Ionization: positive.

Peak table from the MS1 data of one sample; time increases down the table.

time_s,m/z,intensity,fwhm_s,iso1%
247,433.124,2.0e1,4,-
248,1066.151,2.6e1,4,-
248,151.037,5.6e1,3,-
248,447.090,5.2e1,3,-
249,691.986,3.0e1,3,-
249,691.317,3.3e1,2,-
250,1693.426,8.2e1,3,-
250,1130.309,7.4e1,3,-
250,603.108,3.9e1,8,-
250,1185.232,3.7e1,3,47
250,330.547,3.1e1,5,35
250,568.430,2.6e1,3,-
250,158.002,2.4e1,11,-
251,597.158,6.9e1,3,-
251,610.269,6.8e1,5,-
251,592.108,6.6e1,4,-
251,619.063,4.9e1,7,39
251,1747.353,4.4e1,3,-
251,664.081,4.3e1,6,-
251,128.955,2.6e1,7,-
251,604.102,2.1e1,4,-
251,588.127,2.3e1,6,-
251,1152.298,1.6e1,3,-
252,665.066,2.7e1,2,-
252,932.106,1.6e1,3,-
252,186.961,2.5e1,8,-
253,181.051,7.8e1,3,-
253,692.362,1.8e1,4,-
253,594.135,2.5e1,5,-
253,476.306,2.1e1,4,-
253,1212.208,1.6e1,4,-
254,634.222,8.6e1,2,-
254,757.208,5.0e1,4,-
254,655.186,5.1e1,3,-
254,493.131,4.5e1,3,-
255,130.967,4.0e1,13,-
256,141.960,3.8e1,12,-
256,168.066,6.0e1,2,-
257,595.399,4.1e1,3,-
257,450.112,3.1e1,3,-
258,552.304,8.0e1,3,-
258,1837.390,6.3e1,2,-
258,1212.295,3.3e1,4,-
258,596.719,7.5e1,4,-
258,1784.490,6.6e1,3,-
258,636.235,3.7e1,3,-
258,619.121,3.0e1,3,-
258,618.141,2.3e1,4,-
259,617.149,7.9e1,5,-
259,633.118,4.3e1,5,-
259,450.220,1.9e1,4,-
259,317.067,5.1e1,3,-
259,666.184,3.0e1,4,-
260,279.172,6.8e1,3,-
260,158.000,2.3e1,4,-
260,111.983,1.7e1,8,-
261,611.168,7.4e1,7,-
261,339.081,6.8e1,5,-
261,577.164,4.1e1,4,-
261,209.085,2.1e1,3,-
262,128.952,3.8e1,6,-
262,186.954,2.7e1,5,-
262,609.280,4.5e1,2,57
263,130.970,3.8e1,3,-
264,810.114,7.5e1,3,-
264,518.212,7.0e1,4,22
264,179.070,6.1e1,3,-
264,1515.386,4.6e1,3,-
264,147.046,3.8e1,3,-
264,202.087,3.3e1,3,-
264,105.033,3.1e1,2,-
264,755.173,7.2e1,3,-
265,1544.400,5.9e1,3,-
265,1382.358,4.8e1,3,-
265,655.183,8.6e1,4,-
265,771.205,5.5e1,2,-
265,1249.326,3.6e1,3,-
265,630.820,1.6e1,4,-
266,625.762,8.0e1,2,-
266,1573.404,7.5e1,2,-
266,1302.240,7.0e1,3,-
266,1464.261,4.7e1,3,98
266,841.133,4.2e1,5,60
266,373.244,3.5e1,3,-
266,1303.260,7.2e1,3,59
266,628.450,6.4e1,4,-
266,820.197,4.2e1,3,-
266,840.114,3.8e1,4,-
266,813.648,1.7e1,3,59
267,804.763,2.4e1,4,-
268,177.058,1.9e1,7,-
268,804.081,2.6e1,5,-
269,566.147,2.6e1,6,-
269,130.006,1.7e1,3,-
269,611.162,7.6e1,13,-
269,158.002,2.7e1,4,-
270,581.154,3.5e1,5,-
270,594.149,2.6e1,7,-
271,772.203,7.5e1,4,-
271,577.149,6.0e1,7,-
